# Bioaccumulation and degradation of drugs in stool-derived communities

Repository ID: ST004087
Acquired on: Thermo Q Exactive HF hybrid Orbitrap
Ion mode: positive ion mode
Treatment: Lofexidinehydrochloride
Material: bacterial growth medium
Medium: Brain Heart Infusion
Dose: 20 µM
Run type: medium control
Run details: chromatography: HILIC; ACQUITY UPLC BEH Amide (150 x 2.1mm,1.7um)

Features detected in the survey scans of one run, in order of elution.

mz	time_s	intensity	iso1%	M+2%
299.1606	44	4.8e5	-	-
287.1602	44	4.4e5	-	-
263.9986	44	1.1e6	-	-
198.1127	44	9.6e5	-	-
163.0867	44	4.6e5	-	-
96.0480	44	4.4e5	-	-
287.1967	44	3.9e5	-	-
208.0970	44	1.3e6	-	-
309.1558	44	9.2e5	-	-
143.0816	44	8.1e5	-	-
108.0008	44	7.0e5	-	-
156.0656	45	4.4e6	-	-
174.0762	45	2.2e6	-	-
117.0060	45	2.2e6	-	-
159.1129	45	1.3e6	-	-
511.2556	45	1.0e6	50	-
132.0657	45	9.1e5	-	-
342.0750	45	6.9e5	-	-
164.1363	45	6.2e5	-	-
196.0582	45	4.8e5	-	-
194.0814	45	3.8e5	-	-
201.1235	45	1.5e6	-	-
370.2337	45	1.4e6	-	-
296.1354	45	8.2e5	-	-
218.9757	45	6.2e5	-	-
359.2655	45	5.3e5	-	-
439.1328	45	4.5e5	-	-
270.1813	45	4.2e5	-	-
529.2660	45	4.1e5	-	-
274.2740	45	3.9e5	-	-
338.3419	45	3.8e5	-	-
288.1343	46	6.3e5	-	-
280.1809	46	4.8e5	-	-
83.0608	46	4.7e5	-	-
79.0349	46	3.8e6	-	-
291.1551	46	1.5e6	-	-
186.9810	46	1.3e6	-	-
291.1345	46	7.4e5	-	-
269.1609	46	4.6e5	-	-
123.0918	46	4.1e5	-	-
110.0203	47	4.5e6	-	-
205.1701	47	4.2e6	16	-
227.1543	47	4.1e6	17	-
328.9156	47	1.3e6	-	-
180.1020	47	1.1e6	-	-
261.1447	47	1.1e6	-	-
235.1078	47	7.6e5	-	-
130.1591	47	6.0e5	-	-
89.5072	47	5.8e5	-	-
184.0969	47	5.6e5	-	-
141.9834	47	5.1e5	-	-
246.1336	47	4.8e5	-	-
201.9912	47	3.7e5	-	-
283.1653	47	3.7e5	-	-
473.1166	47	3.6e5	-	-
158.0813	47	2.0e6	-	-
200.9958	47	8.6e5	-	-
247.1081	47	8.3e5	-	-
110.5220	47	4.6e5	-	-
176.0919	47	2.4e6	-	-
317.0303	47	1.4e6	-	-
269.1133	47	6.3e5	-	-
109.0764	47	5.0e5	-	-
111.0556	47	3.6e5	-	-
236.0531	47	3.6e5	-	-
255.1341	48	1.0e6	-	-
238.1074	48	8.6e5	-	-
287.8888	48	7.9e5	-	-
425.9722	48	6.6e5	-	-
280.0430	48	6.5e5	-	-
257.1498	48	1.9e6	-	-
197.0923	48	1.7e6	-	-
168.1133	48	1.6e6	-	-
336.1897	48	1.1e6	11	-
358.0569	48	8.7e5	-	-
321.0696	48	8.5e5	-	-
234.1337	48	7.4e5	-	-
223.9885	48	6.4e5	-	-
194.1038	48	6.3e5	-	-
153.1023	48	5.9e5	-	-
455.2865	48	4.8e5	-	-
171.1129	48	4.7e5	-	-
130.0864	49	2.2e6	-	-
441.2711	49	1.2e6	22	-
211.1265	49	9.6e5	-	-
210.1126	49	7.6e5	-	-
327.1553	49	7.2e5	-	-
140.9958	49	4.8e5	-	-
123.0967	49	4.8e5	-	-
378.2010	49	3.9e5	-	-
185.0970	49	4.7e6	11	-
110.0652	49	2.3e6	7	-
200.1111	49	1.7e6	-	-
437.1169	49	1.5e6	21	-
271.1654	49	1.4e6	-	-
116.1436	49	1.4e6	-	-
252.1497	49	1.3e6	-	-
493.2659	49	1.0e6	26	-
129.0660	49	7.0e5	-	-
70.0656	49	6.5e5	-	-
396.2130	49	5.3e5	-	-
158.1541	49	4.3e5	-	-
268.1294	49	3.8e5	-	-
387.0892	49	3.5e5	-	-
213.1234	49	5.1e6	-	-
423.1026	49	1.2e6	-	-
340.0591	49	9.6e5	-	-
224.0119	49	5.6e5	-	-
267.1323	49	5.3e5	-	-
230.1400	49	4.6e5	-	-
536.1058	49	4.4e5	-	-
149.0235	49	3.8e5	-	-
456.3186	49	3.6e5	-	-
344.2181	50	3.0e6	19	-
245.1497	50	1.7e6	-	-
266.1654	50	1.3e6	-	-
328.1768	50	8.4e5	-	-
187.1078	50	6.2e5	-	-
279.1328	50	6.1e5	-	-
105.0702	50	5.8e5	-	-
144.0657	50	5.4e5	-	-
241.1184	50	4.6e5	-	-
298.1168	50	4.2e5	-	-
253.1178	50	4.0e5	-	-
449.2371	50	3.9e5	-	-
98.0844	50	3.7e6	-	-
60.0450	50	2.9e6	-	-
138.9954	50	2.4e6	-	-
197.1109	50	2.4e6	-	-
115.0868	50	2.0e6	-	-
84.0812	50	1.7e6	-	-
299.0326	50	1.7e6	-	-
192.0690	50	1.3e6	-	-
277.1396	50	1.2e6	-	-
113.0348	50	8.8e5	-	-
192.0766	50	7.5e5	-	-
231.1341	50	7.2e5	-	-
144.1020	50	5.1e5	-	-
252.1343	50	4.4e5	-	-
277.1210	50	4.3e5	-	-
307.9789	50	3.8e5	-	-
249.1234	50	3.6e5	-	-
110.0203	51	4.9e6	-	-
98.5124	51	3.2e6	-	-
352.1848	51	4.5e5	-	-
79.0243	51	2.0e6	-	-
480.1552	51	1.3e6	-	-
251.1195	51	6.3e5	-	-
260.9585	51	4.0e6	-	-
285.0169	51	1.3e6	-	-
466.1411	51	1.2e6	-	-
305.1134	51	4.8e5	-	-
259.0193	52	4.7e6	-	-
259.0655	52	3.7e6	-	-
261.0161	52	3.1e6	-	-
261.0628	52	2.4e6	-	-
257.8762	52	2.1e6	-	-
259.8597	52	1.3e6	-	-
328.0593	52	1.2e6	-	-
580.9919	52	9.7e5	-	-
326.0434	52	9.7e5	-	-
181.9883	52	7.8e5	-	-
283.1088	52	7.7e5	-	-
99.0878	52	7.1e5	-	-
141.1023	52	6.6e5	-	-
152.1301	52	6.1e5	-	-
118.4588	52	6.0e5	-	-
84.0037	52	5.0e5	-	-
258.9682	52	3.7e6	-	-
259.0056	52	1.6e6	-	-
261.0672	52	1.3e6	-	-
477.2439	52	1.1e6	-	-
398.0219	52	9.7e5	-	-
74.5233	52	8.7e5	-	-
74.5245	52	8.5e5	-	-
233.1032	52	6.7e5	-	-
224.0711	52	6.1e5	-	-
280.0379	52	6.0e5	-	-
284.1006	52	5.8e5	-	-
136.0618	52	3.9e6	-	-
260.9640	52	2.7e6	-	-
259.0103	52	1.7e6	-	-
152.0707	52	1.1e6	-	-
266.0902	52	1.1e6	-	-
245.0959	52	8.8e5	-	-
258.0323	52	7.1e5	-	-
337.1394	52	6.3e5	-	-
97.5146	52	4.6e5	-	-
172.0968	53	1.5e6	-	-
170.0811	53	1.5e6	-	-
268.1658	53	1.3e6	-	-
98.0798	53	1.2e6	-	-
509.1813	53	1.1e6	-	-
455.2618	53	8.9e5	-	-
254.1500	53	8.0e5	-	-
209.1286	53	7.8e5	-	-
139.9879	53	1.6e6	-	-
257.1651	53	1.4e6	-	-
103.1314	53	9.8e5	-	-
183.0951	54	2.6e6	-	-
99.0556	54	2.1e6	-	-
323.0803	54	2.1e6	-	-
177.1386	54	1.3e6	-	-
249.1346	54	1.1e6	-	-
274.1188	54	9.8e5	-	-
105.0701	54	8.0e5	-	-
214.1267	54	7.3e5	-	-
113.1075	54	6.2e5	-	-
127.0504	54	5.1e5	-	-
131.0816	54	1.5e6	-	-
524.1809	54	1.2e6	-	-
379.1068	54	8.8e5	-	-
470.2614	54	1.6e6	-	-
375.0678	54	8.4e5	-	-
164.1363	54	5.7e5	-	-
79.0263	54	5.5e5	-	-
114.0552	55	3.0e6	-	-
338.0796	55	2.8e6	-	-
263.1222	55	1.0e6	-	-
538.1958	55	6.5e5	-	-
60.5370	55	3.9e5	-	-
110.0203	55	4.0e6	-	-
223.1804	55	7.7e5	-	-
151.0614	55	6.9e5	-	-
144.1020	55	5.4e5	-	-
261.0583	56	2.7e6	-	-
188.9876	56	1.6e6	-	-
238.1338	56	1.5e6	-	-
245.0920	56	9.8e5	-	-
264.0311	56	9.7e5	-	-
261.1185	56	2.6e6	-	-
262.2224	56	1.4e6	-	-
261.1143	56	4.2e6	-	-
61.0402	56	4.1e6	-	-
282.1199	56	2.5e6	-	-
260.2187	56	1.2e6	-	-
257.8690	56	1.1e6	-	-
261.0111	57	2.6e6	-	-
159.9692	57	2.4e6	-	-
65.0101	57	2.2e6	-	-
180.9898	57	1.8e6	-	-
65.7577	57	1.7e6	-	-
261.0066	57	1.5e6	-	-
65.5104	57	1.4e6	-	-
65.5093	57	1.3e6	-	-
238.1188	57	9.2e5	-	-
64.5124	57	6.7e5	-	-
89.5072	57	5.7e5	-	-
314.2078	57	5.6e5	-	-
261.1108	57	3.3e6	-	-
65.0111	57	2.0e6	-	-
118.0653	57	1.9e6	-	-
65.7588	57	1.8e6	-	-
342.0751	57	1.2e6	-	-
192.0879	57	1.1e6	-	-
65.0082	57	1.1e6	-	-
264.0453	57	9.9e5	-	-
65.0093	57	9.1e5	-	-
285.0171	57	8.9e5	-	-
129.0659	57	8.9e5	-	-
60.5378	57	7.7e5	-	-
223.9884	57	6.4e5	-	-
302.5194	57	5.8e5	-	-
140.9957	57	5.7e5	-	-
243.1486	58	3.8e6	-	-
204.0867	58	3.6e6	-	-
260.2118	58	2.0e6	-	-
164.0706	58	5.3e5	-	-
113.9639	58	1.6e6	-	-
210.1142	58	1.1e6	-	-
249.1236	58	1.0e6	-	-
505.2751	58	1.0e6	-	-
163.0867	58	9.6e5	-	-
60.5369	58	7.9e5	-	-
326.0434	58	7.4e5	-	-
215.0697	58	6.8e5	-	-
483.2928	58	6.3e5	-	-
199.0869	58	6.1e5	-	-
261.1267	58	4.0e6	15	-
294.1183	58	3.1e6	-	-
182.0813	58	2.8e6	-	-
226.0685	58	2.2e6	-	-
315.0638	58	1.5e6	-	-
515.1800	58	1.1e6	-	-
202.1075	58	1.0e6	-	-
146.0812	58	5.1e5	-	-
89.0601	58	4.9e5	-	-
204.1231	59	4.1e6	-	-
116.0708	59	3.1e6	-	-
265.1178	59	9.2e5	-	-
434.2456	59	6.9e5	-	-
164.1363	59	6.7e5	-	-
120.0480	59	5.5e5	-	-
265.0007	59	8.7e5	-	-
271.1655	59	7.0e5	-	-
162.0761	59	5.1e5	-	-
306.0274	59	4.3e5	-	-
209.1649	60	1.7e6	17	-
158.1176	60	1.4e6	-	-
85.0401	60	1.3e6	-	-
144.1020	60	1.0e6	-	-
151.0424	60	8.4e5	-	-
133.0319	60	6.7e5	-	-
257.1649	60	6.1e5	-	-
371.0538	60	6.0e5	-	-
273.0170	60	4.9e5	-	-
63.9983	60	4.4e5	-	-
279.1338	60	4.1e5	-	-
88.1125	60	5.0e6	-	-
190.1075	60	3.1e6	-	-
197.1286	60	2.9e6	14	-
280.1059	60	2.0e6	-	-
154.9903	60	1.9e6	-	-
287.2078	60	1.7e6	13	-
226.1268	60	1.6e6	-	-
133.1054	60	1.5e6	-	-
414.0960	60	1.1e6	-	-
205.0642	60	1.1e6	-	-
227.1390	60	7.7e5	-	-
165.1024	60	5.4e5	-	-
164.0742	60	4.5e5	-	-
254.1501	60	4.5e5	-	-
169.0795	60	2.4e6	-	-
231.9904	60	8.2e5	-	-
174.0762	60	7.4e5	-	-
268.1182	60	6.5e5	-	-
233.0592	60	6.4e5	-	-
100.0397	60	6.0e5	-	-
154.1591	60	5.3e5	-	-
470.1701	60	4.9e5	-	-
121.0763	60	3.5e5	-	-
129.1024	61	2.1e6	-	-
357.0382	61	1.9e6	-	-
265.1353	61	1.6e6	-	-
300.1919	61	1.3e6	-	-
157.0973	61	1.2e6	-	-
200.0918	61	1.1e6	-	-
413.1121	61	7.4e5	-	-
373.2449	61	5.0e5	-	-
345.0383	61	4.9e5	-	-
172.0969	61	4.0e5	-	-
356.2181	61	3.8e6	16	-
398.0647	61	1.3e6	-	-
228.1236	61	6.5e5	-	-
455.1226	61	5.8e5	-	-
107.0607	61	4.3e5	-	-
369.1655	61	3.9e5	-	-
255.0064	62	4.7e6	10	14
213.9798	62	3.0e6	-	-
433.2423	62	2.4e6	-	-
257.1497	62	2.1e6	15	-
259.1075	62	1.5e6	23	-
298.1164	62	1.1e6	20	-
291.9938	62	1.1e6	-	-
224.1183	62	1.1e6	-	-
265.1912	62	9.7e5	-	-
269.1497	62	9.3e5	-	-
386.0648	62	8.6e5	-	-
268.1658	62	8.0e5	-	-
144.0656	62	7.2e5	-	-
378.2010	62	5.7e5	-	-
223.1078	62	5.5e5	-	-
368.1585	62	4.4e5	-	-
124.0431	62	4.1e5	-	-
390.2025	62	3.9e5	-	-
291.1341	62	3.8e5	-	-
267.1338	62	3.8e5	-	-
231.1340	62	2.0e6	-	-
352.1845	62	1.7e6	-	-
456.3183	62	1.1e6	23	-
345.1659	62	8.9e5	-	-
274.1762	62	6.8e5	-	-
250.9672	62	6.4e5	-	-
217.1183	62	6.2e5	-	-
449.2166	62	5.1e5	-	-
375.2606	62	3.6e5	-	-
146.1176	62	2.4e6	7	7
374.2287	62	3.5e5	-	-
331.2062	63	1.8e6	-	-
197.0924	63	3.2e6	-	-
140.0707	63	2.3e6	-	-
277.1184	63	1.8e6	18	-
139.0503	63	1.3e6	-	-
228.0868	63	7.1e5	-	-
154.0500	63	4.8e5	-	-
299.1604	63	4.6e5	-	-
522.1649	63	3.9e5	-	-
465.2113	63	3.8e5	-	-
142.0864	63	3.7e5	-	-
184.0969	64	1.1e6	-	-
128.1072	64	9.4e5	-	-
188.0919	64	6.1e5	-	-
465.1070	64	5.9e5	-	-
215.1391	64	4.5e6	12	-
428.2590	64	1.7e6	16	-
449.2373	64	1.5e6	29	-
212.1282	64	8.4e5	-	-
283.1290	64	4.5e5	-	-
205.0973	64	3.9e5	-	-
472.3136	64	3.5e5	-	-
